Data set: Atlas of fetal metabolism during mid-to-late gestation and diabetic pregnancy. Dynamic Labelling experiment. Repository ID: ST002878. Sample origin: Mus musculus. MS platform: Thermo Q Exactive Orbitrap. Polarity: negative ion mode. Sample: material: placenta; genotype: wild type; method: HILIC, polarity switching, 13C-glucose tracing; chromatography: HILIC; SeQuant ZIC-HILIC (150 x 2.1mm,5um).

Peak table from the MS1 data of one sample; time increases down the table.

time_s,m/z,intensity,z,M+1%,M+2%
490,125.0230,1.4e4,-,-,-
493,201.9851,1.6e5,-,-,-
493,346.9754,1.3e5,-,-,-
493,210.9855,9.1e4,-,-,-
493,194.9956,8.9e4,-,-,-
493,487.9944,8.2e4,-,-,-
493,138.9787,8.1e4,-,-,-
493,295.9655,8.0e4,-,-,-
493,611.0032,7.7e4,-,-,-
493,386.9681,5.8e4,-,-,-
493,469.9843,5.0e4,-,-,-
493,752.0219,4.8e4,-,-,-
493,509.9759,4.4e4,-,-,-
493,324.9937,4.4e4,-,-,-
493,399.0447,4.1e4,-,-,-
493,306.9883,3.8e4,-,-,-
493,329.0542,3.6e4,-,-,-
493,228.0268,3.1e4,-,-,-
493,323.0766,3.0e4,-,-,-
493,514.0985,2.3e4,-,-,-
493,227.9645,2.3e4,-,-,-
493,240.0174,2.3e4,-,-,-
493,148.0422,2.2e4,-,-,-
493,136.0390,1.4e4,-,-,-
496,314.0179,1.7e5,-,-,-
496,263.9413,1.7e5,-,-,-
496,290.9669,1.7e5,-,-,-
496,203.0662,1.6e5,-,-,-
496,217.9880,1.4e5,-,-,-
496,629.0136,8.0e4,-,-,-
496,607.0322,7.8e4,-,-,-
496,231.0265,7.4e4,-,-,-
496,141.0076,7.1e4,-,-,-
496,281.9518,6.6e4,-,-,-
496,340.9963,6.6e4,-,-,-
496,467.0890,5.1e4,-,-,-
496,246.0721,4.9e4,-,-,-
496,103.0023,4.2e4,-,-,-
496,730.0401,4.2e4,-,-,-
496,221.0591,3.4e4,-,-,-
496,368.0503,3.4e4,-,-,-
496,228.0615,3.3e4,-,-,-
496,223.9930,2.6e4,-,-,-
496,181.9791,2.5e4,-,-,-
496,106.5057,2.4e4,-,-,-
496,177.9664,2.3e4,-,-,-
496,503.9981,2.1e4,-,-,-
496,122.0325,1.6e4,-,-,-
499,400.9883,1.6e5,-,-,-
499,266.0873,1.3e5,-,-,-
499,140.0048,1.2e5,-,-,-
499,105.0179,7.5e4,-,-,-
499,162.9562,7.2e4,-,-,-
499,291.0826,5.0e4,-,-,-
499,163.0234,4.9e4,-,-,-
499,316.0427,4.9e4,-,-,-
499,297.9545,4.5e4,-,-,-
499,370.0298,3.7e4,-,-,-
499,189.0029,2.9e4,-,-,-
499,323.0609,2.6e4,-,-,-
499,415.1445,2.2e4,-,-,-
502,422.9704,1.6e5,-,-,-
502,545.9791,9.4e4,-,-,-
502,622.0671,7.5e4,-,-,-
502,326.9877,7.0e4,-,-,-
502,542.9288,5.4e4,-,-,-
502,520.9466,4.9e4,-,-,-
502,663.0461,4.7e4,-,-,-
502,361.9178,2.9e4,-,-,-
502,402.9933,1.9e4,-,-,-
502,205.1587,1.8e4,-,-,-
506,379.9282,1.3e5,-,-,-
506,357.9465,1.0e5,-,-,-
506,303.9336,8.0e4,-,-,-
506,445.0165,4.4e4,-,-,-
506,369.0204,4.3e4,-,-,-
506,401.9100,4.3e4,-,-,-
506,343.9258,3.7e4,-,-,-
506,423.8920,3.0e4,-,-,-
506,348.9697,2.7e4,-,-,-
506,618.9232,2.4e4,-,-,-
506,267.0727,2.4e4,-,-,-
506,662.8881,2.0e4,-,-,-
506,292.8907,1.3e4,-,-,-
506,95.0236,1.2e4,-,-,-
509,252.9722,1.2e5,-,-,-
509,308.9910,1.1e5,-,-,-
509,72.9917,9.7e4,-,-,-
509,285.0485,9.0e4,-,-,-
509,746.2816,8.4e4,1,31,-
509,296.1216,7.0e4,-,-,-
509,477.9048,6.3e4,-,-,-
509,499.8868,6.1e4,-,-,-
509,597.8631,4.3e4,-,-,-
509,575.8812,3.8e4,-,-,-
509,372.1163,3.7e4,-,-,-
509,238.9759,3.3e4,-,-,-
509,230.9901,2.7e4,-,-,-
509,521.8683,2.6e4,-,-,-
509,109.9406,1.7e4,-,-,-
512,140.9159,1.7e5,-,-,-
512,308.0565,1.5e5,-,-,-
512,136.9607,1.2e5,-,-,-
512,356.9982,9.2e4,-,-,-
512,336.0609,9.1e4,-,-,-
512,456.8448,8.6e4,-,-,-
512,434.8626,8.5e4,-,-,-
512,378.9799,7.6e4,-,-,-
512,318.8756,7.3e4,-,-,-
512,254.9124,7.2e4,-,-,-
512,98.9724,6.7e4,-,-,-
512,158.9426,6.5e4,-,-,-
512,292.9225,6.3e4,-,-,-
512,196.8936,5.9e4,-,-,-
512,158.9237,5.4e4,-,-,-
512,576.8030,5.2e4,-,-,-
512,220.8827,4.9e4,-,-,-
512,236.9016,4.7e4,-,-,-
512,554.8211,4.5e4,-,-,-
512,412.8810,4.5e4,-,-,-
512,340.8573,4.0e4,-,-,-
512,619.8453,3.3e4,-,-,-
512,387.1163,3.2e4,-,-,-
512,498.9384,2.7e4,-,-,-
512,255.0742,2.6e4,-,-,-
512,420.0201,2.5e4,-,-,-
512,190.9714,2.3e4,-,-,-
512,351.0363,2.1e4,-,-,-
512,152.9944,2.1e4,-,-,-
512,356.8605,1.9e4,-,-,-
512,717.8224,1.4e4,-,-,-
512,146.9861,1.2e4,-,-,-
516,260.8915,1.3e5,-,-,-
516,220.8987,1.2e5,-,-,-
516,238.9094,8.8e4,-,-,-
516,261.0371,7.9e4,-,-,-
516,582.1201,6.4e4,-,-,-
516,348.0247,5.3e4,-,-,-
516,358.8681,3.9e4,-,-,-
516,610.1634,3.7e4,-,-,-
516,326.9726,3.7e4,-,-,-
516,269.0536,3.7e4,-,-,-
516,380.8499,3.5e4,-,-,-
516,286.0125,3.4e4,-,-,-
516,478.8264,3.3e4,-,-,-
516,422.0232,3.3e4,-,-,-
516,202.1183,2.6e4,-,-,-
516,402.8316,2.3e4,-,-,-
516,362.8393,2.0e4,-,-,-
516,500.8083,2.0e4,-,-,-
516,396.8527,1.6e4,-,-,-
516,596.9154,1.4e4,-,-,-
519,154.9948,9.9e4,-,-,-
519,133.0058,6.8e4,-,-,-
519,133.0196,6.7e4,-,-,-
519,348.9542,6.1e4,-,-,-
519,467.0323,5.8e4,-,-,-
519,300.8838,5.4e4,-,-,-
519,274.9543,4.8e4,-,-,-
519,115.0064,4.3e4,-,-,-
519,136.9840,4.2e4,-,-,-
519,96.9720,3.5e4,-,-,-
519,489.9914,3.5e4,-,-,-
519,132.9967,3.3e4,-,-,-
519,468.9125,3.0e4,-,-,-
519,167.9430,3.0e4,-,-,-
519,276.8942,2.2e4,-,-,-
519,196.9276,1.6e4,-,-,-
519,428.0142,1.5e4,-,-,-
519,386.1809,1.2e4,-,-,-
522,306.0824,9.6e4,-,-,-
522,195.9909,7.7e4,-,-,-
522,314.9643,3.9e4,-,-,-
522,133.0045,3.4e4,-,-,-
522,398.1291,1.8e4,-,-,-
522,135.0197,1.4e4,-,-,-
526,504.0824,1.6e5,1,15,-
526,236.9869,1.5e5,-,-,-
526,601.1368,1.2e5,1,20,-
526,651.1146,6.0e4,-,-,-
526,435.1176,5.9e4,-,-,-
526,526.0640,5.9e4,-,-,-
526,143.0446,5.4e4,-,-,-
526,418.9726,5.0e4,-,-,-
526,179.0451,4.3e4,-,-,-
526,285.0180,3.9e4,-,-,-
526,235.9906,3.6e4,-,-,-
526,462.9366,3.2e4,-,-,-
526,177.0329,3.1e4,-,-,-
526,135.0328,3.1e4,-,-,-
526,602.0591,2.7e4,-,-,-
526,166.0603,2.0e4,-,-,-
526,116.9330,1.8e4,-,-,-
529,319.0426,1.7e5,1,9,-
529,228.0478,1.7e5,-,-,-
529,117.0179,1.6e5,-,-,-
529,228.9955,1.6e5,-,-,-
529,320.9959,1.6e5,-,-,-
529,125.0229,1.5e5,-,-,-
529,139.0057,1.5e5,-,-,-
